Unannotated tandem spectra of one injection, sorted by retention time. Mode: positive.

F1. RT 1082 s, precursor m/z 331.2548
{81.069, 19} {91.053, 11} {93.068, 12} {95.082, 16} {105.072, 20} {107.084, 14} {109.097, 6} {119.084, 7} {133.101, 100} {134.103, 8} {145.099, 9} {147.113, 12} {159.114, 17} {161.135, 10} {173.132, 19} {187.148, 8} {201.173, 8} {216.164, 7}

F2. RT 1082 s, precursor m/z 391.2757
{81.070, 8} {91.056, 11} {93.071, 5} {95.087, 17} {105.071, 5} {133.102, 100} {134.101, 11} {145.098, 10} {146.102, 7} {159.120, 12} {161.133, 9} {173.152, 6} {201.161, 5} {271.242, 11} {303.220, 5} {331.261, 12} {332.269, 8} {376.249, 23}

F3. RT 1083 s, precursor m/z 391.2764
{67.052, 6} {81.071, 13} {91.059, 9} {95.086, 9} {133.101, 100} {134.105, 16} {145.100, 8} {147.124, 7} {149.130, 6} {175.152, 6} {177.161, 8} {187.144, 6} {189.166, 6} {201.164, 7} {215.180, 5} {271.247, 7} {331.263, 14} {376.255, 12}

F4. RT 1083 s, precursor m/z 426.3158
{95.086, 6} {105.071, 6} {133.102, 100} {134.104, 11} {145.107, 6} {147.124, 8} {149.129, 5} {159.112, 6} {173.130, 16} {187.145, 6} {189.165, 8} {201.164, 9} {215.184, 13} {229.196, 5} {243.208, 9} {271.246, 14} {331.266, 53} {332.275, 14}

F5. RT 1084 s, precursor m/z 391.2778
{81.069, 6} {91.052, 6} {95.085, 10} {107.084, 11} {133.101, 100} {134.104, 10} {137.135, 6} {147.117, 5} {159.119, 6} {163.145, 5} {175.145, 6} {187.147, 8} {201.162, 6} {271.239, 5} {303.228, 6} {331.263, 9} {332.275, 5} {376.261, 11}

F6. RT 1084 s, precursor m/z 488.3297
{95.087, 7} {105.071, 5} {107.085, 4} {133.099, 37} {134.101, 4} {135.115, 4} {139.130, 4} {147.113, 4} {207.144, 5} {209.154, 5} {229.160, 4} {257.197, 13} {285.216, 7} {286.229, 4} {291.128, 4} {303.231, 100} {304.234, 22} {304.309, 4}

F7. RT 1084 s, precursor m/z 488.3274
{95.083, 5} {133.102, 40} {134.105, 4} {147.119, 3} {161.131, 6} {181.123, 3} {187.155, 5} {207.141, 4} {229.198, 4} {257.185, 10} {267.202, 3} {285.229, 5} {286.220, 4} {303.233, 100} {303.357, 4} {304.232, 33} {305.243, 4} {391.305, 3}

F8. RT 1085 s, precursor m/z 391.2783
{81.070, 13} {95.088, 8} {105.069, 6} {119.085, 6} {133.101, 100} {134.103, 15} {135.114, 7} {137.132, 5} {145.100, 8} {147.116, 13} {161.138, 6} {173.132, 6} {175.155, 10} {187.145, 10} {271.240, 15} {303.238, 5} {331.263, 17} {376.262, 17}

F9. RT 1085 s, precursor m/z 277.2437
{69.069, 10} {77.041, 7} {79.054, 15} {81.071, 14} {85.100, 10} {91.052, 10} {93.070, 36} {95.086, 34} {105.073, 10} {107.084, 30} {109.100, 7} {113.093, 6} {119.084, 8} {133.103, 12} {135.117, 100} {147.108, 9} {163.149, 7} {189.167, 13}

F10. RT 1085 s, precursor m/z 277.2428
{67.058, 8} {77.035, 8} {79.058, 14} {81.068, 11} {85.098, 8} {91.053, 15} {93.071, 31} {95.084, 15} {105.069, 19} {107.085, 29} {119.086, 12} {133.101, 18} {134.103, 6} {135.116, 100} {136.121, 9} {147.118, 19} {163.148, 6} {189.148, 8}

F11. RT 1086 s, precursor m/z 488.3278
{95.083, 5} {123.115, 4} {133.101, 36} {134.101, 9} {161.127, 4} {187.146, 3} {195.141, 5} {257.193, 8} {258.195, 6} {285.220, 8} {303.229, 100} {304.235, 29}

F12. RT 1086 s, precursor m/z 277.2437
{67.058, 8} {79.055, 14} {81.068, 14} {85.103, 7} {91.054, 14} {93.071, 26} {95.086, 15} {105.068, 18} {107.087, 32} {109.098, 9} {113.094, 8} {119.085, 10} {133.109, 8} {135.117, 100} {147.115, 10} {161.132, 7} {163.146, 7} {189.163, 14}

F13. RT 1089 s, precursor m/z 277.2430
{67.053, 6} {79.054, 18} {81.069, 12} {85.099, 4} {91.053, 7} {93.070, 11} {95.088, 10} {105.071, 7} {107.085, 15} {109.098, 5} {119.087, 4} {123.119, 4} {133.098, 9} {135.116, 100} {136.118, 9} {147.114, 4} {161.132, 7} {259.235, 6}

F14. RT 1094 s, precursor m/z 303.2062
{81.070, 17} {91.052, 8} {93.070, 20} {95.087, 21} {105.070, 25} {107.087, 7} {109.101, 12} {119.086, 11} {121.098, 7} {123.115, 6} {131.086, 7} {133.101, 100} {134.106, 8} {145.101, 10} {147.118, 10} {159.116, 8} {161.130, 17} {207.139, 8}

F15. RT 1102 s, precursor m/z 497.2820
{95.086, 8} {133.100, 6} {145.022, 7} {159.117, 7} {175.147, 5} {177.055, 100} {178.061, 12} {179.058, 9} {195.067, 20} {197.138, 5} {229.201, 7} {257.248, 10} {258.264, 5} {275.242, 16} {304.243, 6} {363.848, 9} {451.282, 46} {452.289, 12}

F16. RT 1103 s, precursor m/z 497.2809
{133.097, 7} {145.031, 4} {159.117, 13} {177.055, 100} {178.056, 7} {195.069, 21} {196.062, 5} {229.200, 5} {275.243, 4} {304.263, 4} {451.284, 22} {452.281, 11}

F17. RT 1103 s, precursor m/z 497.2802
{63.025, 4} {133.099, 9} {145.023, 6} {145.100, 5} {159.115, 6} {161.175, 4} {173.133, 5} {177.056, 100} {178.061, 12} {195.064, 17} {196.067, 7} {257.217, 12} {258.230, 5} {275.232, 7} {419.275, 5} {451.284, 28} {452.287, 12}

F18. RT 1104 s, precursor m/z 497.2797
{95.087, 4} {133.107, 4} {145.027, 3} {159.115, 5} {177.055, 100} {178.056, 17} {195.065, 25} {229.201, 3} {235.105, 3} {257.223, 6} {258.213, 3} {275.230, 14} {287.206, 3} {451.281, 30} {452.285, 11} {453.271, 4}

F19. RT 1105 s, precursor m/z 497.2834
{133.098, 7} {145.027, 9} {147.071, 4} {149.103, 4} {159.117, 11} {177.055, 100} {178.059, 5} {187.147, 6} {195.065, 33} {196.069, 6} {229.128, 4} {229.214, 6} {257.230, 19} {275.231, 8} {276.238, 4} {285.187, 5} {451.287, 27} {452.290, 7}

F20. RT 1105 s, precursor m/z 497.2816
{109.071, 6} {133.100, 10} {159.116, 11} {163.154, 6} {177.055, 100} {178.061, 17} {195.068, 29} {196.064, 9} {201.176, 6} {216.185, 5} {229.198, 5} {230.196, 5} {257.215, 6} {275.237, 10} {319.211, 4} {451.286, 40} {452.284, 10}

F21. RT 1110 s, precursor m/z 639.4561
{127.112, 7} {133.102, 7} {187.143, 9} {189.086, 6} {273.213, 16} {283.195, 9} {285.215, 20} {289.212, 7} {291.238, 7} {299.204, 9} {301.220, 42} {302.215, 9} {303.234, 100} {304.237, 25} {317.211, 17} {318.216, 6} {319.227, 12} {603.422, 9}

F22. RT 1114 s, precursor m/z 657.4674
{133.102, 10} {195.129, 5} {207.135, 7} {264.211, 5} {275.235, 5} {302.219, 6} {303.234, 53} {304.232, 12} {305.261, 7} {317.211, 8} {319.228, 100} {320.231, 23} {321.255, 6} {336.218, 5} {337.238, 23} {355.249, 6} {638.442, 6} {639.466, 5}

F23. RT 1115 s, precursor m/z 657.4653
{111.079, 6} {133.103, 10} {161.131, 6} {163.147, 7} {255.219, 5} {275.206, 6} {285.214, 7} {285.246, 8} {289.241, 5} {303.230, 42} {303.306, 6} {304.232, 19} {305.280, 5} {319.225, 100} {320.224, 25} {337.238, 30} {338.234, 7} {638.440, 5}

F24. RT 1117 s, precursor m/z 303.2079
{67.059, 9} {69.067, 9} {81.071, 13} {93.071, 12} {95.085, 22} {105.068, 31} {107.084, 10} {109.102, 10} {119.086, 16} {121.101, 9} {133.102, 100} {135.115, 9} {145.101, 12} {147.120, 14} {161.132, 15} {173.137, 8} {189.120, 9} {247.168, 8}

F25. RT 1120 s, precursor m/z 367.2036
{137.099, 7} {163.110, 9} {171.108, 8} {187.117, 7} {189.125, 18} {190.125, 7} {191.101, 9} {199.146, 12} {225.162, 7} {229.159, 10} {247.206, 12} {257.191, 17} {267.199, 12} {275.200, 100} {276.210, 28} {285.183, 21} {303.193, 73} {304.198, 29}

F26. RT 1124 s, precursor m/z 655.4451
{133.101, 22} {163.145, 8} {257.191, 10} {271.200, 16} {275.201, 19} {276.203, 13} {285.219, 15} {289.211, 11} {299.198, 15} {301.210, 10} {303.230, 100} {304.234, 23} {317.208, 53} {318.217, 16} {319.226, 41} {335.220, 49} {336.222, 14} {337.233, 7}

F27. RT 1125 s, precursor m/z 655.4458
{133.099, 16} {253.193, 5} {271.206, 19} {275.201, 12} {285.238, 7} {289.220, 8} {299.200, 14} {301.214, 9} {303.229, 100} {304.236, 22} {317.206, 45} {318.215, 12} {319.222, 30} {333.202, 9} {335.225, 42} {336.226, 15} {337.237, 10} {619.439, 5}

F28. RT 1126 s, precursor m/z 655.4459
{133.100, 18} {257.185, 9} {257.217, 7} {271.207, 11} {275.200, 12} {285.222, 9} {289.218, 12} {299.199, 12} {301.222, 12} {303.231, 100} {304.240, 16} {317.210, 56} {318.213, 14} {319.228, 27} {335.218, 66} {336.232, 12} {337.232, 12} {637.434, 12}

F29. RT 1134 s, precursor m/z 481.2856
{99.050, 6} {133.102, 10} {145.032, 5} {175.146, 6} {177.052, 100} {178.060, 13} {195.057, 5} {387.280, 10} {419.383, 5}

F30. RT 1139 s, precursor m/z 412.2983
{81.067, 5} {95.083, 9} {131.086, 7} {133.099, 14} {145.101, 10} {147.118, 10} {161.131, 5} {163.157, 5} {173.129, 5} {175.141, 9} {190.169, 8} {201.159, 5} {209.155, 10} {221.155, 13} {223.163, 5} {271.236, 10} {317.249, 100} {318.248, 29}

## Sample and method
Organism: Eremophila simulans
Mass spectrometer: micrOTOF-Q II
Sample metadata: setting: eremean; material: leaf extract; phylogenetic clade: h12
Data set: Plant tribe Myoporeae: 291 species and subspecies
